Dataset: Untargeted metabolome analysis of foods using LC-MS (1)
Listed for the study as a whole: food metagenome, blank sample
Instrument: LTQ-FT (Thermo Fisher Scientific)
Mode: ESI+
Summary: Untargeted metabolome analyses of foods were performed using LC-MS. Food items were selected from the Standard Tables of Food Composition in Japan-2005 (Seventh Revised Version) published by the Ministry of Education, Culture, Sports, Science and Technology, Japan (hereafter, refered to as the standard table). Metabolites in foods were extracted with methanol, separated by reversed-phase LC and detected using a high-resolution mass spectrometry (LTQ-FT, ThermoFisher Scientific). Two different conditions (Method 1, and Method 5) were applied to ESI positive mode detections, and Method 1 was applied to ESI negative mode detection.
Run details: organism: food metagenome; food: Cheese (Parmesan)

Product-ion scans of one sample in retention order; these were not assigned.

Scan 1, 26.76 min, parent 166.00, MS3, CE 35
M/Z RA
120.011 999

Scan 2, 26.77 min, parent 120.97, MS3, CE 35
M/Z RA
103.975 999
94.047 373
92.893 904

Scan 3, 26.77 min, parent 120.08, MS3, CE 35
M/Z RA
103.092 852
93.067 999

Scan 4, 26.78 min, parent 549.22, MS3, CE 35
M/Z RA
383.315 60
340.245 999
294.071 216

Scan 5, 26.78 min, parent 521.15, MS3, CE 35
M/Z RA
503.292 83
392.280 106
391.342 69
336.066 126
318.128 999
167.854 61

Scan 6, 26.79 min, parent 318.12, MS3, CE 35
M/Z RA
275.964 70
228.091 999
169.132 102
168.092 420
149.992 122
126.057 439
92.791 124

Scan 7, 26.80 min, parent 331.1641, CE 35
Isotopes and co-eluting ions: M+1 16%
M/Z RA
322.206 79
313.160 157
166.077 999

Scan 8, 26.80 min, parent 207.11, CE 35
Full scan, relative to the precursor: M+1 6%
M/Z RA
190.852 338
190.230 232
189.019 239
187.052 335
178.785 877
151.044 999
147.067 169
144.048 64
133.024 305
106.958 96

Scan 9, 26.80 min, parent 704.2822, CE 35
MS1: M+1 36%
M/Z RA
687.491 138
686.407 476
655.548 392
614.637 113
596.974 682
593.317 999
539.284 796
408.372 350

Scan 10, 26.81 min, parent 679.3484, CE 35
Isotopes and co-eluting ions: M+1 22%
M/Z RA
662.538 97
661.854 121
644.506 51
542.661 80
542.053 54
533.522 44
436.385 999
418.443 41
408.414 103
266.078 140

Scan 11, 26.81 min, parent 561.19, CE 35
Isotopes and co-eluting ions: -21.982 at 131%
M/Z RA
543.282 694
489.350 201
483.203 44
471.415 55
460.269 438
358.208 99
340.155 999
250.055 44

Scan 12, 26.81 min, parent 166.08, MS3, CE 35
M/Z RA
149.023 147
119.951 999

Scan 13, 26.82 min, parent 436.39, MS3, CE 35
M/Z RA
419.369 400
418.417 284
417.629 130
408.444 999
401.520 190
336.464 69
323.146 296
308.255 199
299.227 215
281.526 116
270.856 64
266.282 132
248.204 52
231.119 60

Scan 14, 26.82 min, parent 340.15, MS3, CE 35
M/Z RA
268.231 249
250.067 999
189.957 50
178.215 50
147.970 81
124.901 466

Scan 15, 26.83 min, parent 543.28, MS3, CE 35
M/Z RA
535.019 71
471.301 87
453.320 115
359.120 125
358.085 234
347.298 51
340.142 999
315.386 53
249.861 48
226.143 75

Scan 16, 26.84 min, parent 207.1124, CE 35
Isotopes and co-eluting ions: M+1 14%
M/Z RA
165.119 239
150.997 999
132.993 482
88.924 85

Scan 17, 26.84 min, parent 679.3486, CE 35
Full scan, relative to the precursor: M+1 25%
M/Z RA
662.380 100
661.472 149
644.340 74
542.383 177
533.552 117
436.266 999
418.297 93
408.389 173
305.184 76
266.111 200
244.167 52

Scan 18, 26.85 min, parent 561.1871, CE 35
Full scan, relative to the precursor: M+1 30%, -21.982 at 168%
M/Z RA
543.330 999
501.265 59
489.306 290
483.247 44
461.256 82
460.326 409
358.200 55
341.228 52
340.130 992

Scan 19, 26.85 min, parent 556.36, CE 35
M/Z RA
546.650 61
539.402 182
538.375 90
526.308 76
459.044 84
444.360 59
391.191 999
373.219 60
353.977 104
347.089 67
207.180 43

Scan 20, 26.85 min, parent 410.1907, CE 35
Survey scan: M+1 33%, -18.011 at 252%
M/Z RA
393.261 56
392.245 90
263.143 66
245.015 999

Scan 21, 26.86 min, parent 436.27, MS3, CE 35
M/Z RA
419.228 192
418.242 457
408.342 999
391.159 101
351.300 63
323.145 124
305.366 135
299.304 113
271.084 48
266.218 251
169.088 73

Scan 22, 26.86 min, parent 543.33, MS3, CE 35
M/Z RA
483.284 73
453.299 57
358.066 495
351.045 43
341.029 69
340.141 999

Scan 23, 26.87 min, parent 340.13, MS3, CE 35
M/Z RA
268.109 97
250.081 999
204.094 47
189.831 230
148.084 265
144.169 42

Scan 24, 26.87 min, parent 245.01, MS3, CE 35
M/Z RA
197.855 978
116.056 999

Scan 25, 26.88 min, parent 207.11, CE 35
M/Z RA
189.070 172
151.082 999
145.086 219
133.006 490
88.995 309

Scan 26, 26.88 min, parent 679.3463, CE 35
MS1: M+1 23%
M/Z RA
662.440 99
661.401 146
542.261 105
533.327 65
524.145 69
436.357 999
418.438 45
408.371 115
266.186 48
244.104 76

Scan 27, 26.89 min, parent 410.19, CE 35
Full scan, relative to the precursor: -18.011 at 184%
M/Z RA
368.187 49
329.808 48
263.129 72
245.136 999
215.176 49

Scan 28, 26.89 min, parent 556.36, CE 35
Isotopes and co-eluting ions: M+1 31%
M/Z RA
512.402 83
419.737 136
391.063 999
330.255 276
312.159 72

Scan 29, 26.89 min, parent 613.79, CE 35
M/Z RA
579.185 411
550.504 444
493.070 911
464.311 517
448.421 999
406.318 196
394.334 112
382.216 256
309.129 227
274.251 975

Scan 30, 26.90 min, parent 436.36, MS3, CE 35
M/Z RA
419.210 412
418.353 776
408.885 102
408.238 999
401.386 295
400.534 179
391.522 77
390.187 65
325.468 94
323.010 94
305.276 597
299.125 222
287.066 71
270.932 117
270.102 54
266.182 259
249.147 265
248.114 210
223.098 101

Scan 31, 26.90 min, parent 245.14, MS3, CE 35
M/Z RA
227.132 114
181.052 407
116.001 999

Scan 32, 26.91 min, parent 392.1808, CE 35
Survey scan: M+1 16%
M/Z RA
227.155 999
166.059 587
119.984 49

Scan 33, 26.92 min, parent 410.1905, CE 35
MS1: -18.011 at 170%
M/Z RA
391.398 45
366.267 113
364.017 49
245.100 999
226.902 47

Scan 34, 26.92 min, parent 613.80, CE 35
M/Z RA
604.722 527
592.120 999
524.388 381
519.185 342
484.951 274
466.357 266
454.479 103
451.185 283
449.528 257
448.167 673
443.398 162
407.222 154
388.113 103
386.393 162
381.350 120
373.295 448
333.948 169
329.188 152
257.100 85
214.950 103

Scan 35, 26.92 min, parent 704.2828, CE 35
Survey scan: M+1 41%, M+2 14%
M/Z RA
679.458 206
622.091 881
599.445 158
557.628 120
540.291 999
539.265 315
453.279 145
426.654 342

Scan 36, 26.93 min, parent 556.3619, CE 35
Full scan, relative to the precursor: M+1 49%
M/Z RA
548.420 135
542.835 113
541.351 54
539.440 100
538.496 93
536.046 97
511.858 43
510.422 46
458.363 79
437.709 41
427.397 46
425.244 148
424.272 130
423.291 50
392.141 105
391.247 999
338.399 143
330.170 72
315.256 54
312.238 69
311.158 64
293.145 96
283.972 123
260.073 54
208.142 112

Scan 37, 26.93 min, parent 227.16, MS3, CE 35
M/Z RA
209.135 999
181.035 129
116.009 238

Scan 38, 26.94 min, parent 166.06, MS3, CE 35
M/Z RA
148.859 87
120.008 999

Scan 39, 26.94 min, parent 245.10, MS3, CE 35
M/Z RA
227.053 414
198.437 213
116.089 999

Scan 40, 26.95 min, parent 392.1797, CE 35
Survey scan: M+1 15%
M/Z RA
227.113 999
209.168 53
166.097 618
120.048 50
